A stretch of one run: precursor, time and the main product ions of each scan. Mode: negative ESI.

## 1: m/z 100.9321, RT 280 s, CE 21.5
peaks <- data.frame(mass_to_charge = c(83.929, 100.932),
  intensity = c(1, 100))

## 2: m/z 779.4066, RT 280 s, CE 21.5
peaks <- data.frame(mass_to_charge = c(137.099, 176.906, 365.709, 607.323),
  intensity = c(84, 76, 73, 100))

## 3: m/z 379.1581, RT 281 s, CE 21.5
peaks <- data.frame(mass_to_charge = c(50.051, 58.909, 99.924, 115.919, 116.927, 335.170, 361.148, 375.124, 379.158),
  intensity = c(2, 2, 5, 3, 9, 2, 2, 3, 100))

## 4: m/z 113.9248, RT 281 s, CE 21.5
peaks <- data.frame(mass_to_charge = c(68.994, 69.998, 97.930, 113.925),
  intensity = c(29, 23, 11, 100))

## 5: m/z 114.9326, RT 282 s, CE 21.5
peaks <- data.frame(mass_to_charge = c(68.994, 97.930, 99.924, 112.911, 114.933),
  intensity = c(10, 10, 82, 2, 100))

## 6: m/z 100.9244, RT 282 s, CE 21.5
peaks <- data.frame(mass_to_charge = c(99.924, 100.895, 100.902, 100.924, 100.932),
  intensity = c(39, 1, 1, 45, 100))

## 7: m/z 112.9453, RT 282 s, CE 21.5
peaks <- data.frame(mass_to_charge = c(68.994),
  intensity = c(100))

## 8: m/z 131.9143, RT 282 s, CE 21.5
peaks <- data.frame(mass_to_charge = c(99.924, 100.932, 115.919),
  intensity = c(13, 5, 100))

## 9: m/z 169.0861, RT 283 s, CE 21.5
peaks <- data.frame(mass_to_charge = c(60.240, 71.241, 71.245, 81.920, 86.214, 114.788, 125.096, 169.086),
  intensity = c(7, 26, 20, 9, 6, 8, 100, 30))

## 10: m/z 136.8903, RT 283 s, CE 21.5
peaks <- data.frame(mass_to_charge = c(76.877, 78.055, 78.977, 84.005, 93.033, 93.044, 136.890),
  intensity = c(3, 3, 3, 3, 8, 5, 100))

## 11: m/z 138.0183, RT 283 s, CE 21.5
peaks <- data.frame(mass_to_charge = c(70.866, 138.018),
  intensity = c(31, 100))

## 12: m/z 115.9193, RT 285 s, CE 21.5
peaks <- data.frame(mass_to_charge = c(70.239, 70.244, 99.924, 115.919),
  intensity = c(2, 2, 10, 100))

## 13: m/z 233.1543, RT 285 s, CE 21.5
peaks <- data.frame(mass_to_charge = c(53.013, 65.013, 89.077, 98.010, 233.154),
  intensity = c(1, 2, 2, 2, 100))

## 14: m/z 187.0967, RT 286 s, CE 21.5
peaks <- data.frame(mass_to_charge = c(53.943, 70.082, 97.930, 98.938, 99.924, 112.113, 113.925, 125.096, 126.100, 142.897, 142.928, 143.898, 149.953, 159.893, 187.097),
  intensity = c(3, 4, 8, 6, 5, 4, 23, 40, 5, 4, 6, 7, 4, 10, 100))

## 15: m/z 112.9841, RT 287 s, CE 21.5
peaks <- data.frame(mass_to_charge = c(68.994, 112.984),
  intensity = c(100, 10))

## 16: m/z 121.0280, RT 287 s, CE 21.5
peaks <- data.frame(mass_to_charge = c(71.236, 71.242, 71.245, 75.052, 117.623, 121.028),
  intensity = c(8, 15, 7, 4, 4, 100))

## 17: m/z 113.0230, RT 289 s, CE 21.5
peaks <- data.frame(mass_to_charge = c(68.994),
  intensity = c(100))

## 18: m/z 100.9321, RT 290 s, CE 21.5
peaks <- data.frame(mass_to_charge = c(83.929, 100.932),
  intensity = c(1, 100))

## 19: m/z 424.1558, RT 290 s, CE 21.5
peaks <- data.frame(mass_to_charge = c(70.957, 77.994, 99.924, 100.932, 115.919, 144.922, 379.158),
  intensity = c(19, 4, 54, 23, 40, 43, 100))

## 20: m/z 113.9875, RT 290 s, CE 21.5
peaks <- data.frame(mass_to_charge = c(68.994, 69.998, 70.934, 70.938, 97.930, 113.988),
  intensity = c(90, 100, 15, 9, 46, 14))

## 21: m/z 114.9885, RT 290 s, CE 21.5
peaks <- data.frame(mass_to_charge = c(68.994, 97.930, 99.924),
  intensity = c(8, 7, 100))

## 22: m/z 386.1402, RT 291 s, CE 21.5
peaks <- data.frame(mass_to_charge = c(64.892, 99.924, 100.932, 115.919, 144.922, 341.142),
  intensity = c(17, 90, 25, 51, 49, 100))

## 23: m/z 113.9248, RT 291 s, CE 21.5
peaks <- data.frame(mass_to_charge = c(68.994, 69.998, 76.976, 97.930, 113.925),
  intensity = c(30, 23, 1, 10, 100))

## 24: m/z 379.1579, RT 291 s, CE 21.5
peaks <- data.frame(mass_to_charge = c(69.950, 70.917, 70.921, 99.924, 115.919, 116.927, 180.216, 335.166, 379.158),
  intensity = c(1, 3, 6, 5, 3, 7, 1, 2, 100))

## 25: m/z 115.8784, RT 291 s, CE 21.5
peaks <- data.frame(mass_to_charge = c(99.924),
  intensity = c(100))

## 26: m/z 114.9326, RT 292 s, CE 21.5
peaks <- data.frame(mass_to_charge = c(68.994, 97.930, 99.924, 114.933),
  intensity = c(12, 7, 67, 100))

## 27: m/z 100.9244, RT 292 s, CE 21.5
peaks <- data.frame(mass_to_charge = c(99.924, 100.898, 100.924, 100.932),
  intensity = c(37, 1, 41, 100))

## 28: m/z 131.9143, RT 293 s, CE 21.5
peaks <- data.frame(mass_to_charge = c(99.924, 100.932, 115.919),
  intensity = c(12, 5, 100))

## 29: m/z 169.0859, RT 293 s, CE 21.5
peaks <- data.frame(mass_to_charge = c(70.973, 70.978, 71.048, 88.022, 96.066, 125.096, 154.906, 169.086),
  intensity = c(25, 19, 9, 7, 6, 100, 7, 31))

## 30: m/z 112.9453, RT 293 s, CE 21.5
peaks <- data.frame(mass_to_charge = c(68.994),
  intensity = c(100))

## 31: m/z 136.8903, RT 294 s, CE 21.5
peaks <- data.frame(mass_to_charge = c(59.030, 93.033, 93.044, 110.078, 136.890),
  intensity = c(2, 5, 5, 2, 100))

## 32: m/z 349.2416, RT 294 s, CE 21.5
peaks <- data.frame(mass_to_charge = c(57.792, 58.313, 67.519, 69.374, 69.378, 97.264, 97.270, 99.206, 131.327, 157.707, 200.592, 260.446, 278.740, 349.242),
  intensity = c(3, 3, 3, 46, 20, 5, 4, 3, 4, 4, 3, 4, 4, 100))

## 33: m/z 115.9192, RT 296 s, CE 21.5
peaks <- data.frame(mass_to_charge = c(99.924, 115.919),
  intensity = c(10, 100))

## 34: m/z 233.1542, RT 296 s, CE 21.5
peaks <- data.frame(mass_to_charge = c(53.097, 70.865, 83.048, 173.601, 199.505, 211.937, 233.154),
  intensity = c(2, 12, 3, 2, 2, 2, 100))

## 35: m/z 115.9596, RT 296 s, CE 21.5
peaks <- data.frame(mass_to_charge = c(99.924, 115.959),
  intensity = c(100, 6))

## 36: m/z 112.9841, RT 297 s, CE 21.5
peaks <- data.frame(mass_to_charge = c(68.994, 69.627, 112.984),
  intensity = c(100, 4, 11))

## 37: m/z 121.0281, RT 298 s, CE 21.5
peaks <- data.frame(mass_to_charge = c(117.026, 121.028),
  intensity = c(3, 100))

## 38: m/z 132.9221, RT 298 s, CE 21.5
peaks <- data.frame(mass_to_charge = c(100.932, 115.919, 116.919, 132.922),
  intensity = c(7, 100, 4, 20))

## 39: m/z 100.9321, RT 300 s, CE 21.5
peaks <- data.frame(mass_to_charge = c(89.040, 100.932),
  intensity = c(1, 100))

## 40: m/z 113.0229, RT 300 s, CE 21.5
peaks <- data.frame(mass_to_charge = c(68.994),
  intensity = c(100))

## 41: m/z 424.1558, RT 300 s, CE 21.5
peaks <- data.frame(mass_to_charge = c(70.956, 99.924, 100.932, 115.919, 116.927, 144.922, 253.251, 291.686, 314.307, 378.331, 379.158),
  intensity = c(24, 74, 16, 38, 5, 54, 4, 5, 4, 4, 100))

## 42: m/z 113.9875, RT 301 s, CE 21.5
peaks <- data.frame(mass_to_charge = c(68.994, 69.998, 97.930, 113.987),
  intensity = c(100, 82, 41, 17))

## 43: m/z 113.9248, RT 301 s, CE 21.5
peaks <- data.frame(mass_to_charge = c(68.994, 69.998, 74.098, 97.930, 113.925),
  intensity = c(25, 21, 1, 10, 100))

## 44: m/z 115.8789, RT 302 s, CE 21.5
peaks <- data.frame(mass_to_charge = c(99.924),
  intensity = c(100))

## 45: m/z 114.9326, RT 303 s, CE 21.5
peaks <- data.frame(mass_to_charge = c(51.071, 68.994, 97.930, 99.924, 114.933),
  intensity = c(2, 11, 9, 91, 100))

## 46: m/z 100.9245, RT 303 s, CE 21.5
peaks <- data.frame(mass_to_charge = c(85.863, 100.924),
  intensity = c(1, 100))

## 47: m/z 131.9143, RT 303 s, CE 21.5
peaks <- data.frame(mass_to_charge = c(99.924, 100.932, 115.919),
  intensity = c(14, 5, 100))

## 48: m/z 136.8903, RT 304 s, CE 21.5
peaks <- data.frame(mass_to_charge = c(70.934, 93.044, 102.050, 136.890),
  intensity = c(16, 3, 2, 100))

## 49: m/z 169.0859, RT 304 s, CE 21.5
peaks <- data.frame(mass_to_charge = c(71.239, 71.243, 91.454, 92.801, 125.096, 134.944, 169.086),
  intensity = c(9, 21, 7, 6, 100, 8, 35))

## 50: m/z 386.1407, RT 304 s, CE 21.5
peaks <- data.frame(mass_to_charge = c(75.002, 99.924, 103.907, 115.919, 144.922, 240.149, 341.142),
  intensity = c(12, 54, 12, 45, 34, 14, 100))

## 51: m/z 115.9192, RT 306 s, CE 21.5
peaks <- data.frame(mass_to_charge = c(99.924, 115.919),
  intensity = c(10, 100))

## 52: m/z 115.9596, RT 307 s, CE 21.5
peaks <- data.frame(mass_to_charge = c(70.013, 70.017, 99.924, 115.960),
  intensity = c(5, 22, 100, 6))

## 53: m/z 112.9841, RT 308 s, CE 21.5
peaks <- data.frame(mass_to_charge = c(68.994, 112.984),
  intensity = c(100, 10))

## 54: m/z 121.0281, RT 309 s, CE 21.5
peaks <- data.frame(mass_to_charge = c(53.970, 70.878, 80.884, 121.028),
  intensity = c(4, 7, 4, 100))

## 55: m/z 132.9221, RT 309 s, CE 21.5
peaks <- data.frame(mass_to_charge = c(100.932, 115.919, 116.919, 132.922),
  intensity = c(8, 100, 3, 20))

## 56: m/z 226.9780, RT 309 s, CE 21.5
peaks <- data.frame(mass_to_charge = c(68.994, 70.060, 70.064, 112.984),
  intensity = c(10, 4, 14, 100))

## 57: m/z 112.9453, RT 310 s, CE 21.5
peaks <- data.frame(mass_to_charge = c(68.994),
  intensity = c(100))

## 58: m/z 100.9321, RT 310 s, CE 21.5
peaks <- data.frame(mass_to_charge = c(99.924, 100.896, 100.903, 100.924, 100.932, 100.965),
  intensity = c(33, 1, 1, 41, 100, 1))

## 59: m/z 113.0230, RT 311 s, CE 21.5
peaks <- data.frame(mass_to_charge = c(68.994),
  intensity = c(100))

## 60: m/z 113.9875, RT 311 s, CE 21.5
peaks <- data.frame(mass_to_charge = c(65.897, 68.994, 69.998, 81.909, 97.930, 113.988),
  intensity = c(5, 100, 84, 4, 44, 19))

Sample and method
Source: Solanum lycopersicum
MS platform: Thermo Q Exactive Plus Orbitrap
Preparation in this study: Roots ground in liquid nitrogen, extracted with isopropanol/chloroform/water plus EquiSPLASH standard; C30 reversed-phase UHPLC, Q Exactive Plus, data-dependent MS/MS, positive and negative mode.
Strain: Moneymaker
Treatment: control (no waterlogging)
Extract: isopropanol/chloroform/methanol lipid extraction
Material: roots
Method: C30 reversed phase, negative mode
Project: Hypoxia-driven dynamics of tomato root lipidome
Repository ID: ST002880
